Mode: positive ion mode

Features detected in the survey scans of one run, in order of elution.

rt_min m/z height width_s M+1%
7.47 515.126 2.8e3 3 30
7.47 441.200 2.1e3 4 -
7.48 419.203 2.9e3 4 36
7.48 410.257 2.2e3 3 -
7.48 503.169 2.2e3 3 -
7.49 305.248 9.0e3 3 23
7.49 354.282 4.2e3 14 -
7.49 460.269 2.9e3 22 -
7.49 547.485 2.4e3 3 -
7.49 679.419 6.6e3 3 37
7.49 695.393 3.3e3 3 38
7.49 189.113 2.3e3 11 -
7.50 341.306 7.6e3 14 -
7.50 166.107 3.7e3 15 -
7.50 125.087 7.1e3 4 -
7.50 378.296 5.8e3 6 -
7.50 639.285 2.8e3 10 -
7.51 101.952 9.4e3 2 -
7.51 310.311 6.2e3 2 -
7.51 212.073 3.3e3 1 -
7.51 507.502 2.1e3 2 -
7.51 583.322 9.5e3 11 25
7.52 229.139 5.1e3 24 -
7.52 565.313 4.7e3 12 34
7.52 257.269 3.9e3 4 -
7.52 258.130 2.5e3 2 -
7.52 735.571 2.4e3 17 -
7.52 451.105 2.2e3 3 -
7.53 546.486 6.7e3 7 -
7.53 645.295 2.3e3 7 -
7.54 623.316 1.0e4 13 28
7.54 403.282 4.9e3 2 -
7.54 465.259 2.2e3 11 -
7.54 174.957 2.2e3 75 -
7.54 370.276 6.5e3 7 -
7.54 381.300 6.1e3 3 -
7.54 496.437 3.3e3 5 28
7.54 359.242 3.1e3 19 -
7.54 465.251 2.5e3 3 -
7.54 371.273 2.1e3 2 -
7.55 219.210 1.7e4 3 16
7.55 334.205 1.3e4 3 17
7.55 318.226 1.0e4 3 30
7.55 293.178 9.7e3 3 18
7.55 255.232 6.1e3 3 -
7.55 336.236 4.0e3 3 -
7.55 349.183 2.5e3 14 -
7.55 385.347 8.0e3 3 26
7.55 238.222 7.3e3 3 -
7.56 423.139 2.4e3 3 -
7.56 742.775 1.7e4 2 -
7.56 360.210 8.2e3 2 56
7.56 721.554 2.9e3 3 -
7.56 107.051 2.5e3 2 -
7.57 159.076 1.6e4 3 9
7.57 753.360 1.6e4 2 36
7.57 804.398 1.2e4 3 39
7.57 325.139 9.3e3 3 17
7.57 378.184 8.8e3 3 44
7.57 703.448 8.6e3 3 37
7.57 529.255 8.4e3 3 29
7.57 755.494 7.3e3 3 -
7.57 714.950 4.5e3 1 -
7.57 585.319 4.4e3 3 34
7.57 490.219 4.2e3 2 -
7.57 781.396 4.1e3 3 48
7.57 286.231 3.0e3 4 -
7.57 775.345 2.2e3 2 -
7.58 641.369 2.2e3 9 -
7.58 516.391 2.2e3 3 -
7.58 740.484 4.8e3 5 -
7.59 757.373 6.7e3 3 36
7.59 739.400 6.0e3 4 -
7.59 358.166 5.4e3 3 -
7.59 712.453 4.1e3 2 -
7.59 115.053 3.6e3 3 -
7.59 588.443 3.0e3 3 -
7.59 777.376 2.5e3 4 -
7.59 213.164 2.2e3 3 -
7.59 175.148 2.2e3 2 -
7.59 235.169 1.5e4 3 -
7.59 705.587 9.8e3 35 37
7.59 813.681 9.1e3 45 51
7.59 207.136 7.9e3 3 -
7.59 365.162 7.5e3 4 -
7.59 689.386 7.4e3 3 36
7.59 757.379 6.5e3 4 38
7.59 675.433 6.1e3 3 44
7.59 359.165 4.7e3 2 -
7.59 203.180 4.3e3 3 -
7.59 245.227 4.3e3 3 -
7.59 128.061 4.1e3 3 -
7.59 836.663 4.1e3 2 -
7.59 787.409 4.1e3 3 42
7.59 833.652 3.8e3 3 -
7.59 135.118 3.7e3 3 -
7.59 223.170 3.7e3 3 -
7.59 177.164 3.5e3 3 -
7.59 400.172 3.2e3 3 -
7.59 131.085 3.1e3 3 -
